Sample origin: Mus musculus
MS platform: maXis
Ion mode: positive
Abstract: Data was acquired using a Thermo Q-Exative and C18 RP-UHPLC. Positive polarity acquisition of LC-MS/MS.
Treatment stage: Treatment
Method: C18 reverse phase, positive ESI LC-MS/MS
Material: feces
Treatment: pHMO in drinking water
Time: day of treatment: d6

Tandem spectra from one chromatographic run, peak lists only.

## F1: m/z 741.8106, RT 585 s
peaks = [(99.0803,12),(117.0887,17),(175.1276,12),(233.1700,15),(403.2377,13),(419.2497,14),(425.2484,16),(447.2811,13),(463.2811,12),(479.2753,13),(534.3234,13),(595.3504,13),(607.3936,14),(678.0958,17),(679.4422,17),(687.7688,20),(695.0953,16),(709.4615,12),(723.4642,15),(739.4566,26),(739.8022,13),(741.8096,999)]

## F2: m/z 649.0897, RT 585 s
peaks = [(117.0889,16),(175.1282,19),(255.1528,14),(313.1916,13),(331.2009,12),(373.2370,15),(375.2285,13),(389.2430,25),(395.2387,14),(402.2368,14),(419.2564,14),(439.7733,13),(447.2808,25),(468.2776,14),(491.3098,16),(551.3319,17),(563.3658,13),(565.3481,14),(609.3911,12),(621.4059,24),(633.4064,12),(649.0880,999)]

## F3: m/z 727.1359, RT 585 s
peaks = [(99.0820,17),(108.0843,21),(133.0836,24),(175.1332,27),(177.1099,22),(221.1349,14),(333.1805,15),(361.2143,13),(410.2443,14),(417.2571,16),(449.2596,16),(453.2826,18),(482.2802,13),(483.2864,13),(535.3314,16),(563.3263,13),(679.0955,14),(724.1171,17),(724.4439,21),(724.7898,28),(725.4575,23),(727.1350,999)]

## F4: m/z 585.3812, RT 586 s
peaks = [(79.0636,15),(87.0447,20),(97.0610,16),(306.1831,13),(331.2042,27),(373.2365,15),(375.2233,15),(389.2448,34),(390.2434,15),(402.2531,36),(409.2617,16),(411.2628,14),(419.2485,12),(429.2682,16),(433.2695,14),(447.2846,30),(448.2895,13),(505.3237,22),(583.8625,19),(585.3796,999)]

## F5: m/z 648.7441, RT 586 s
peaks = [(117.0876,25),(157.1168,12),(175.1295,14),(313.1855,16),(333.1783,25),(371.2267,12),(381.2273,15),(389.2366,22),(410.2386,22),(439.2608,20),(447.2774,36),(467.2947,12),(497.2980,15),(505.3171,17),(507.2939,20),(555.3395,13),(563.3558,17),(564.3576,11),(565.3256,16),(607.3846,14),(623.3798,16),(648.7440,999)]

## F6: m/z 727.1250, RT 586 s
peaks = [(108.0834,13),(115.0728,16),(117.0881,14),(133.0824,14),(151.0801,12),(177.1072,13),(373.2104,13),(388.2238,16),(389.2272,14),(402.2460,12),(419.2464,13),(449.2533,13),(477.2798,12),(490.7970,12),(533.8315,13),(579.3490,16),(621.3895,12),(680.4102,13),(689.9102,11),(709.4454,12),(724.4539,13),(727.1249,999)]

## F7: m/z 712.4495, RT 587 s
peaks = [(108.0827,15),(115.0723,16),(117.0888,32),(177.1081,15),(337.1960,14),(366.2124,17),(374.2140,17),(417.2469,17),(435.2430,15),(439.2613,23),(446.2664,18),(453.2769,15),(579.3498,18),(593.3686,17),(663.7502,31),(664.0889,19),(682.4103,16),(709.4340,30),(709.7725,17),(710.1021,19),(710.4401,16),(712.4496,999)]

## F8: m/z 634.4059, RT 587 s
peaks = [(108.0824,28),(115.0706,33),(117.0881,16),(175.1270,29),(215.1407,17),(233.1685,18),(389.2366,25),(391.2234,18),(405.2316,25),(419.2433,16),(447.2740,40),(448.2828,18),(449.2580,17),(503.3051,15),(533.3279,16),(579.3443,20),(631.3867,21),(631.6368,64),(631.8912,29),(632.1426,21),(632.3907,22),(634.4032,999)]

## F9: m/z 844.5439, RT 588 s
peaks = [(117.0868,19),(157.1157,13),(186.1136,22),(313.1844,15),(331.1945,11),(389.2334,26),(447.2727,40),(448.2763,18),(505.3133,24),(506.3164,12),(561.3344,13),(563.3544,26),(621.3895,36),(622.3853,13),(679.4360,25),(737.4691,17),(790.1562,32),(790.4896,35),(790.8287,25),(791.1571,14),(795.5056,12),(844.5441,999)]

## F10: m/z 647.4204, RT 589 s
peaks = [(117.0858,307),(133.0827,279),(175.1263,488),(313.1856,299),(331.1965,374),(333.1762,459),(352.1960,306),(381.2230,614),(389.2334,719),(391.2112,564),(409.2492,314),(410.2371,307),(447.2725,514),(449.2489,391),(468.2790,453),(497.2971,471),(505.3130,591),(563.3539,422),(621.3897,343),(643.7283,394),(644.0613,999),(644.4008,501)]

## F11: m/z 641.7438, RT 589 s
peaks = [(117.0864,886),(177.1047,495),(255.1468,416),(313.1864,406),(331.1930,648),(333.1753,519),(351.2066,443),(371.2247,419),(373.2159,480),(389.2339,999),(410.2398,450),(438.2607,604),(439.7613,390),(447.2716,746),(449.2544,715),(468.2777,486),(505.3120,644),(507.2946,500),(516.3166,412),(563.3474,391),(619.3866,397),(621.3949,539)]

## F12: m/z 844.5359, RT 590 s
peaks = [(117.0854,12),(186.1146,17),(313.1853,16),(331.1948,14),(389.2326,18),(447.2695,24),(505.3076,27),(506.3108,11),(563.3485,18),(621.3793,27),(679.4218,25),(680.4218,11),(737.4617,19),(738.4702,13),(790.1461,62),(790.4791,34),(790.8102,33),(791.1508,18),(795.4977,18),(796.5077,11),(841.8741,12),(844.5377,999)]

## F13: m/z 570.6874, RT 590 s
peaks = [(117.0876,15),(184.8788,20),(252.8679,18),(313.1810,29),(329.1752,18),(331.1932,19),(389.2299,45),(390.2344,18),(391.2302,21),(438.2596,22),(447.2680,45),(447.9280,16),(467.7915,15),(487.2918,30),(496.2992,15),(505.3096,40),(526.8371,15),(563.3431,38),(564.3522,15),(565.4791,17),(570.6862,999)]

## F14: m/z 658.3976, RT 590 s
peaks = [(117.0829,61),(233.1618,43),(284.8004,32),(313.1806,54),(375.1913,33),(389.1979,34),(389.2297,43),(435.2305,38),(438.2598,45),(447.2656,33),(453.2491,37),(477.2412,56),(490.2826,41),(495.3002,31),(506.3106,38),(563.3339,49),(634.0553,113),(634.3964,67),(634.7242,51),(638.7271,40),(656.8932,62),(658.3976,999)]

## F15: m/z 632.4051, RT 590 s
peaks = [(117.0863,379),(133.0786,400),(175.1227,526),(233.1608,481),(347.1865,394),(359.2023,401),(371.2229,376),(388.2213,495),(389.2299,999),(405.2245,463),(417.2435,493),(446.2618,579),(447.2715,833),(463.2578,577),(475.2804,403),(504.3017,476),(505.3056,743),(563.3445,529),(579.3412,485),(591.3470,374),(621.3863,398),(629.0508,374)]

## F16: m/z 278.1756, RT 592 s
peaks = [(91.0495,431),(105.0645,442),(115.0480,159),(117.0644,610),(129.0638,202),(141.0620,99),(149.0155,96),(155.0771,329),(178.0680,381),(179.0755,454),(190.0673,100),(191.0760,999),(192.0815,237),(193.0909,177),(203.0743,378),(204.0825,315),(205.0901,647),(217.0881,117),(218.0981,602),(219.1008,137),(233.1191,735),(278.1756,228)]

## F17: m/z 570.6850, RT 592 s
peaks = [(108.0783,22),(252.8605,20),(331.1964,20),(380.2216,31),(389.2306,53),(438.7514,21),(447.2658,19),(467.2779,25),(496.3041,37),(505.3070,20),(506.3156,33),(525.3485,18),(564.7549,17),(567.5444,20),(570.6842,999)]

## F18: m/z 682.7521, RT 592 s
peaks = [(87.0405,20),(115.0681,25),(117.0859,23),(133.0793,29),(157.1145,27),(175.1244,22),(377.1948,15),(389.2319,20),(395.2306,18),(424.2431,22),(431.2458,21),(447.2706,29),(518.3190,19),(521.2954,19),(621.3778,20),(634.3890,20),(651.3881,18),(677.6155,16),(679.4192,37),(679.6533,19),(680.4024,17),(682.7505,999)]

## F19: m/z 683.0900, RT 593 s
peaks = [(99.0751,14),(117.0863,18),(175.1236,12),(359.2006,12),(377.1951,13),(388.2224,17),(389.2306,21),(419.2416,12),(431.2630,11),(433.2590,12),(447.2692,18),(454.2767,12),(461.2646,12),(467.2886,12),(491.2943,11),(504.7993,13),(505.3070,14),(548.3195,13),(651.3921,12),(679.4228,19),(681.4087,13),(683.0895,999)]

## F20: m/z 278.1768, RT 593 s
peaks = [(91.0504,340),(105.0647,664),(115.0476,197),(117.0640,485),(129.0642,314),(149.0163,118),(153.0625,146),(155.0782,317),(178.0711,333),(179.0763,424),(191.0764,999),(192.0810,323),(193.0927,118),(203.0755,420),(204.0836,388),(205.0919,495),(206.0951,127),(217.0906,242),(218.0989,716),(233.1203,616),(234.1263,120),(278.1769,331)]

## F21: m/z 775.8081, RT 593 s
peaks = [(108.0783,20),(133.0781,27),(151.0879,20),(205.7819,21),(233.1638,17),(329.1902,18),(360.1871,19),(363.1786,18),(389.2151,19),(391.2154,18),(405.2239,18),(411.2318,22),(425.2414,18),(447.2484,19),(461.2589,17),(463.2584,19),(476.2657,17),(512.2958,19),(721.4335,18),(727.1021,27),(755.4377,21),(775.8085,999)]

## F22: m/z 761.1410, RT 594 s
peaks = [(99.0764,15),(117.0868,20),(333.1715,15),(374.2164,22),(421.2168,17),(432.2566,17),(463.2647,17),(521.3243,14),(541.3163,14),(541.8325,14),(681.4215,14),(707.1095,24),(707.4322,21),(712.1127,24),(712.4426,18),(712.7787,26),(713.1013,21),(725.4400,15),(753.4624,23),(758.1337,17),(758.4714,15),(761.1423,999)]

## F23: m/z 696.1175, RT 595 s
peaks = [(117.0875,337),(173.0918,246),(177.1045,356),(380.2274,271),(389.2352,335),(396.2189,223),(409.2493,244),(447.2735,704),(448.2775,310),(483.2823,245),(483.7838,269),(505.3143,334),(512.3047,267),(563.3550,330),(621.3934,367),(653.3794,266),(679.4319,294),(692.4290,691),(692.7580,999),(693.0948,788),(693.4268,383),(693.7571,256)]

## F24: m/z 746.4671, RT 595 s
peaks = [(117.0865,19),(233.1652,19),(401.2309,15),(403.7244,18),(410.2371,21),(417.2411,17),(417.7510,16),(425.2356,15),(432.2527,16),(454.7734,17),(651.4012,19),(692.4256,25),(692.7582,20),(697.4310,15),(697.7691,39),(698.1015,28),(698.7744,20),(739.4556,17),(743.7961,28),(744.1265,24),(744.4740,19),(746.4670,999)]

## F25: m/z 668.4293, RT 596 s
peaks = [(115.0716,12),(117.0877,27),(133.0839,11),(157.1187,12),(313.1895,14),(333.1775,12),(371.2292,14),(380.2316,12),(381.2223,11),(389.2414,18),(395.2330,12),(447.2782,27),(449.2578,14),(468.2829,11),(489.2975,12),(497.3034,12),(505.3161,22),(526.3243,17),(563.3569,14),(621.3992,18),(623.3745,11),(668.4274,999)]

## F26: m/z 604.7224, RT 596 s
peaks = [(108.0820,17),(117.0889,31),(331.1964,18),(373.2284,17),(375.2250,21),(380.2296,20),(389.2391,18),(390.2481,13),(402.2455,20),(433.2617,15),(438.2727,21),(447.2753,29),(460.7928,20),(491.3002,21),(503.3055,13),(505.3187,22),(550.3421,15),(563.3627,26),(604.7213,999)]

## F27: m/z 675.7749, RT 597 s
peaks = [(117.0887,542),(151.0797,460),(175.1276,542),(313.1861,490),(319.1629,674),(371.2332,491),(373.2240,511),(374.2158,691),(377.2028,531),(380.2312,644),(389.2391,986),(403.2379,738),(409.7546,457),(432.2551,558),(438.2749,666),(447.2785,999),(461.2735,491),(490.2954,484),(490.7921,504),(505.3217,460),(621.4012,503),(653.7551,577)]

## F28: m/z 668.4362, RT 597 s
peaks = [(117.0902,24),(186.1195,21),(313.1940,14),(331.2025,15),(371.2337,13),(389.2434,18),(391.2254,11),(402.2472,12),(410.2508,13),(438.2763,15),(447.2841,27),(449.2593,12),(468.2939,11),(468.7823,13),(497.3071,18),(505.3230,24),(507.3026,11),(526.3351,12),(563.3646,22),(565.3417,12),(621.4109,14),(668.4352,999)]

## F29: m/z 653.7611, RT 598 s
peaks = [(87.0439,19),(108.0838,17),(115.0749,16),(117.0887,21),(157.1193,14),(175.1311,22),(186.1232,23),(313.1926,18),(347.2002,13),(388.2292,14),(389.2441,36),(405.2363,27),(417.2555,13),(447.2825,45),(504.3139,14),(504.8143,14),(505.3261,21),(533.3340,13),(563.3699,13),(621.4089,14),(651.4169,17),(653.7602,999)]

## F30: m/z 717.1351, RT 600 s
peaks = [(87.0439,16),(117.0896,16),(395.2405,15),(405.2399,16),(419.2543,17),(424.2596,16),(439.2716,14),(446.2797,22),(468.2985,16),(475.2910,15),(497.3151,14),(504.3127,17),(505.3222,14),(555.3405,14),(563.3635,18),(663.0932,18),(668.4354,27),(668.7691,19),(714.1227,15),(714.7736,14),(715.1500,16),(717.1328,999)]

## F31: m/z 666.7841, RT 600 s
peaks = [(117.0911,294),(133.0839,333),(313.1924,259),(371.2325,355),(381.2271,244),(389.2473,311),(391.2227,324),(409.2592,321),(438.7770,346),(439.7751,404),(447.2862,449),(449.2635,355),(468.2928,353),(496.3204,238),(505.3239,483),(526.3330,264),(563.3647,343),(621.4108,318),(663.0900,540),(663.4275,999),(663.7595,730),(664.0944,419)]

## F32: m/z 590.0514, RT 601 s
peaks = [(108.0835,11),(117.0872,19),(175.1275,14),(313.1910,11),(371.2320,14),(380.2352,18),(387.2231,12),(389.2424,32),(390.2391,15),(409.2546,16),(409.7607,14),(447.2855,69),(448.2823,13),(467.3048,16),(496.3126,13),(505.3242,29),(526.3329,11),(563.3594,19),(590.0513,999)]

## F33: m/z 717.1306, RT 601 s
peaks = [(115.0745,14),(233.1706,11),(359.2139,13),(375.2284,12),(389.2418,12),(396.2342,16),(405.2353,18),(409.2529,14),(410.2481,13),(417.2550,14),(419.2476,14),(424.2627,13),(433.2667,12),(446.2753,13),(461.2751,14),(489.2997,12),(491.3032,13),(511.8315,12),(512.3154,16),(563.3605,11),(668.4344,11),(717.1305,999)]

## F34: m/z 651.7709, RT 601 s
peaks = [(115.0707,445),(186.1188,599),(197.1086,445),(313.1890,460),(371.2318,811),(380.2375,487),(388.2363,546),(389.2381,680),(417.2556,617),(417.7547,477),(433.2645,455),(438.2733,501),(446.2744,749),(447.2803,999),(463.2798,518),(504.3125,593),(505.3231,630),(563.3629,496),(621.4048,749),(637.3976,464),(648.4159,652),(648.7535,487)]

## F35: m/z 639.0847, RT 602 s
peaks = [(115.0717,12),(117.0891,28),(361.2160,11),(380.2326,11),(389.2412,24),(395.2458,20),(409.2555,11),(419.2493,16),(424.2669,12),(447.2837,29),(448.2856,12),(453.2814,15),(477.2917,15),(482.3040,14),(482.8045,13),(496.3096,15),(505.3226,26),(511.3239,15),(563.3640,18),(593.3728,15),(621.4074,18),(639.0846,999)]

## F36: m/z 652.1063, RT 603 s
peaks = [(117.0886,539),(175.1309,603),(313.1916,362),(347.1967,428),(351.2159,492),(380.2339,426),(389.2408,999),(405.2357,742),(409.2540,503),(438.2793,430),(447.2870,706),(463.2805,360),(475.3008,520),(504.3170,460),(505.3242,533),(562.3496,370),(563.3649,661),(621.4007,507),(648.4163,492),(648.7463,468),(649.4143,776),(649.9064,360)]

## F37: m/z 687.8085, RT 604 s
peaks = [(89.0622,18),(115.0776,17),(117.0925,19),(157.1280,22),(175.1367,20),(186.1290,14),(233.1762,14),(366.2316,15),(395.2535,15),(419.2657,20),(424.2788,14),(447.3049,15),(453.2983,16),(505.3482,14),(593.3946,16),(638.7643,20),(651.4394,15),(679.4796,19),(680.4771,16),(684.7947,14),(685.4640,18),(687.8075,999)]

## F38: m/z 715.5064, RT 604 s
peaks = [(117.0928,523),(175.1374,535),(186.1287,380),(233.1844,370),(305.1669,313),(367.2263,315),(425.2659,342),(438.2917,380),(447.2984,660),(454.7891,354),(467.3150,377),(483.3102,415),(505.3432,443),(512.8380,324),(541.3503,372),(563.3830,665),(621.4275,418),(679.4783,329),(711.4677,633),(711.8156,999),(712.1480,892),(712.4828,975)]

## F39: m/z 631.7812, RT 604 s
peaks = [(117.0948,693),(175.1374,382),(313.2049,419),(350.2138,403),(361.2284,360),(389.2554,611),(395.2549,613),(409.7762,356),(419.2668,471),(424.2773,537),(424.7815,757),(438.2894,475),(438.8048,370),(447.3001,958),(453.3011,999),(467.3162,397),(496.8361,374),(502.3373,395),(511.3448,537),(511.8470,390),(547.3653,450),(554.3704,736)]

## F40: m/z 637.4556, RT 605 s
peaks = [(115.0775,584),(117.0949,624),(197.1184,504),(371.2451,653),(380.2512,730),(389.2580,531),(395.2597,500),(395.7611,535),(419.2678,575),(424.2765,444),(447.3005,999),(448.3086,561),(453.2995,495),(477.3131,579),(505.3446,986),(535.3547,426),(563.3850,631),(593.3954,650),(621.4243,733),(634.9247,535),(635.1625,457),(635.4202,482)]

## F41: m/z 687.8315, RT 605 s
peaks = [(108.0912,11),(115.0820,13),(117.0977,12),(175.1439,12),(313.2144,11),(380.2636,15),(389.2705,14),(405.2624,13),(409.2878,10),(410.2784,10),(431.3018,10),(447.3183,18),(468.3215,12),(505.3603,13),(526.3649,12),(549.3893,11),(555.3913,10),(563.4043,11),(621.4498,12),(623.4302,10),(639.4679,13),(687.8315,999)]

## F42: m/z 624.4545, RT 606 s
peaks = [(117.0973,14),(313.2164,16),(344.2372,11),(351.2395,14),(380.2664,11),(389.2727,34),(393.9821,12),(431.2963,14),(433.2974,23),(434.3014,12),(447.3156,25),(460.3237,23),(489.8551,11),(491.3380,12),(496.3561,16),(505.3623,24),(540.0324,15),(549.3887,17),(607.4417,14),(621.4467,15),(622.0605,55),(624.4529,999)]

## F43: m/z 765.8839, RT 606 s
peaks = [(108.0941,20),(173.1072,19),(175.1432,33),(201.1381,17),(330.2137,21),(391.2495,28),(453.3091,24),(483.3313,19),(493.3133,17),(505.3491,21),(511.3391,18),(547.3749,17),(695.4973,25),(711.5093,37),(711.8358,25),(712.1783,22),(716.8520,29),(717.1807,53),(717.5114,39),(717.8550,21),(761.8954,19),(765.8821,999)]

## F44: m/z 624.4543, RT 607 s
peaks = [(108.0917,16),(117.0967,15),(175.1438,18),(186.1312,12),(313.2163,12),(375.2551,13),(380.2628,12),(389.2710,18),(402.2834,15),(431.3000,23),(433.3008,13),(447.3158,20),(460.3255,20),(489.3435,15),(491.3422,15),(505.3568,29),(518.3671,15),(549.3909,17),(607.4370,20),(621.4465,17),(622.0625,85),(624.4548,999)]

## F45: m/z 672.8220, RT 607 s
peaks = [(108.0911,21),(117.0971,20),(137.1132,13),(157.1299,20),(175.1430,15),(177.1291,13),(233.1858,14),(289.1725,14),(331.2255,13),(405.2713,17),(438.3136,28),(446.3089,25),(447.3159,26),(505.3610,17),(563.4048,21),(565.3893,15),(579.3962,14),(621.4493,21),(624.1209,14),(624.4554,35),(637.4443,20),(672.8212,999)]

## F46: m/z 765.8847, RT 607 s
peaks = [(117.0977,17),(133.0939,16),(172.1151,15),(175.1443,16),(366.2403,15),(377.2327,19),(389.2670,21),(439.2961,15),(460.3159,15),(463.3092,16),(504.3500,20),(548.3807,15),(568.3932,20),(621.4242,17),(687.8318,16),(711.5050,28),(711.8356,29),(712.1703,16),(717.1855,22),(717.5132,16),(763.8963,15),(765.8844,999)]

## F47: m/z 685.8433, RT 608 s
peaks = [(115.0819,490),(157.1303,542),(389.2700,765),(409.2883,435),(410.2750,593),(410.7791,432),(438.3069,550),(439.3024,484),(447.3151,714),(468.3219,527),(497.3412,413),(505.3592,547),(526.3603,470),(563.4062,513),(623.4291,497),(679.4928,484),(681.4771,576),(682.1502,436),(682.4867,999),(682.8187,781),(683.1499,633),(683.4849,396)]

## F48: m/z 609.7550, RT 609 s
peaks = [(87.0461,11),(108.0855,12),(117.0936,24),(157.1251,13),(175.1360,20),(233.1782,14),(313.2040,22),(331.2157,13),(351.2275,15),(380.2472,12),(389.2558,38),(390.2597,12),(409.2703,18),(447.2988,41),(467.3190,13),(467.8177,12),(505.3387,49),(506.3443,17),(563.3851,20),(564.3828,12),(565.3806,16),(609.7536,999)]

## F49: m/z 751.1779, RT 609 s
peaks = [(115.0778,14),(133.0866,18),(173.1010,16),(316.1856,15),(395.2478,15),(425.2644,18),(432.2741,17),(449.2767,14),(461.2968,14),(484.3114,15),(505.3374,16),(506.3428,14),(549.3651,15),(607.4124,17),(622.4163,14),(697.1350,15),(697.8028,16),(702.4782,45),(702.8151,22),(748.5106,14),(749.5356,27),(751.1805,999)]

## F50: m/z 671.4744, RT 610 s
peaks = [(115.0767,335),(117.0933,661),(233.1770,380),(331.2153,371),(389.2578,721),(390.2575,326),(405.2520,452),(409.2708,442),(417.2698,641),(446.2912,539),(446.7919,427),(447.2969,999),(453.3014,352),(475.3114,527),(504.3320,558),(505.3420,570),(563.3842,434),(579.3778,335),(591.4009,350),(621.4194,673),(624.4311,492),(637.4222,433)]

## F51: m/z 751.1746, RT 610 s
peaks = [(99.0822,13),(117.0957,12),(133.0886,12),(177.1171,16),(233.1809,15),(313.1973,17),(375.2336,16),(389.2511,17),(418.7502,13),(425.2626,13),(439.2784,12),(447.2945,15),(460.2996,14),(505.3369,14),(541.3526,16),(563.3755,15),(609.3905,13),(696.7931,14),(697.4506,14),(702.4765,14),(702.8088,17),(751.1751,999)]

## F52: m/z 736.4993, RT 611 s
peaks = [(133.0875,12),(175.1352,14),(359.2226,19),(375.2302,13),(388.2388,19),(396.2410,13),(419.2672,21),(424.2766,15),(439.7810,14),(453.2952,13),(468.3068,15),(504.3256,14),(512.3304,13),(535.3513,12),(673.1214,13),(682.4567,23),(682.7964,12),(687.4666,36),(687.8039,26),(688.1364,19),(697.2084,16),(736.5000,999)]

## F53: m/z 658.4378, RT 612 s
peaks = [(117.0906,24),(175.1317,13),(186.1230,16),(233.1704,19),(331.2030,12),(380.2402,12),(389.2480,21),(395.2443,22),(424.7625,11),(429.2767,11),(438.2817,13),(447.2852,23),(467.3016,11),(477.2955,18),(482.3062,25),(505.3256,13),(511.3207,14),(563.3729,16),(593.3801,13),(621.4120,14),(651.4176,16),(658.4374,999)]

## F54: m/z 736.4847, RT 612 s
peaks = [(99.0808,14),(157.1209,14),(175.1314,12),(305.1557,15),(403.2431,12),(409.2617,13),(425.2550,13),(432.2627,15),(449.2682,12),(453.2904,14),(454.2733,15),(463.2779,12),(491.3138,13),(504.3157,13),(505.3284,15),(555.8536,12),(680.4526,12),(682.4399,17),(687.7870,15),(688.1212,19),(733.8016,12),(736.4859,999)]

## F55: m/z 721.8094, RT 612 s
peaks = [(115.0779,22),(133.0878,15),(366.2258,20),(388.2363,20),(419.2601,15),(424.2680,15),(446.2794,15),(463.2839,15),(475.2983,22),(482.3093,16),(504.3297,17),(651.4329,15),(672.7740,33),(673.1116,53),(673.4398,38),(673.7861,23),(679.4457,24),(709.4629,16),(719.1425,24),(719.2169,23),(719.4688,29),(721.8078,999)]

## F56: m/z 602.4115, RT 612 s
peaks = [(117.0898,460),(157.1044,379),(175.1307,372),(186.1242,283),(313.2001,302),(351.2184,504),(371.2357,401),(380.2410,551),(380.7426,288),(387.2264,258),(389.2460,999),(409.2641,848),(409.7647,466),(438.2831,596),(438.7845,515),(447.2894,821),(467.3026,883),(467.8065,340),(505.3285,444),(506.3305,265),(563.3649,522),(583.3915,261)]

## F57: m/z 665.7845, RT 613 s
peaks = [(117.0907,849),(380.2419,660),(388.2358,793),(389.2458,837),(405.2406,999),(409.2600,663),(409.7622,584),(417.2622,768),(429.2735,636),(446.2787,614),(447.2872,962),(463.2831,574),(467.2972,540),(475.2953,771),(475.8061,759),(504.3207,682),(505.3314,911),(521.3177,942),(533.3395,594),(609.4153,540),(609.7300,773),(663.9149,552)]

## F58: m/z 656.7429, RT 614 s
peaks = [(117.0833,999),(313.1746,734),(331.1822,684),(361.1937,637),(371.2086,496),(380.2162,624),(389.2238,944),(395.2216,505),(409.2318,490),(419.2277,783),(429.2459,571),(438.7550,509),(447.2610,675),(453.2601,587),(477.2676,500),(482.2760,831),(505.2962,494),(511.2970,606),(563.3311,909),(609.3693,626),(621.3712,792),(651.3770,767)]

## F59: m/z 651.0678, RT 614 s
peaks = [(117.0826,742),(313.1734,593),(351.1971,637),(361.1915,804),(366.2020,662),(375.2084,577),(380.2162,602),(389.2206,987),(395.2199,813),(395.7249,765),(409.2376,999),(419.2303,932),(424.2411,736),(424.7400,568),(438.7578,554),(447.2585,871),(453.2578,775),(477.2671,543),(482.2723,951),(505.2937,846),(511.2930,999),(649.3711,882)]

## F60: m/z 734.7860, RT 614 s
peaks = [(115.0674,637),(144.0644,473),(233.1572,457),(313.1755,504),(367.1919,462),(389.2205,474),(396.2080,800),(409.2392,488),(425.2293,566),(438.2537,665),(447.2602,776),(479.2465,454),(483.2645,449),(505.2979,523),(512.2781,528),(541.3065,464),(621.3691,544),(653.3563,492),(731.0983,943),(731.4292,951),(731.7583,999),(732.0950,592)]

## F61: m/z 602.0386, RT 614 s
peaks = [(117.0839,275),(133.0776,241),(175.1219,513),(186.1110,405),(233.1581,316),(313.1715,258),(331.1845,254),(351.1968,511),(380.2140,527),(380.7185,266),(389.2194,999),(409.2378,558),(409.7394,436),(438.2547,579),(438.7599,430),(447.2593,470),(448.2634,278),(467.2719,630),(467.7708,282),(468.2713,240),(505.2964,773),(525.3066,286)]

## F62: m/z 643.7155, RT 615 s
peaks = [(108.0757,33),(117.0820,36),(175.1176,29),(303.1512,21),(371.2087,27),(373.2071,25),(380.2167,19),(380.7153,18),(389.2191,29),(402.2219,17),(409.2344,19),(429.2473,17),(467.2628,22),(489.2764,26),(491.2802,18),(505.2946,32),(518.3015,30),(549.3129,40),(563.3249,24),(607.3555,26),(621.3614,32),(643.7145,999)]

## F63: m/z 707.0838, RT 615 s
peaks = [(117.0808,16),(133.0757,14),(177.0932,17),(233.1557,16),(380.2142,14),(395.2187,13),(410.2172,14),(424.2278,17),(446.2515,15),(449.2397,13),(475.2643,16),(489.2773,14),(505.2999,17),(621.3679,15),(651.3757,18),(658.0527,23),(658.3848,41),(658.7243,48),(659.0606,14),(664.3823,13),(704.7424,15),(707.0825,999)]
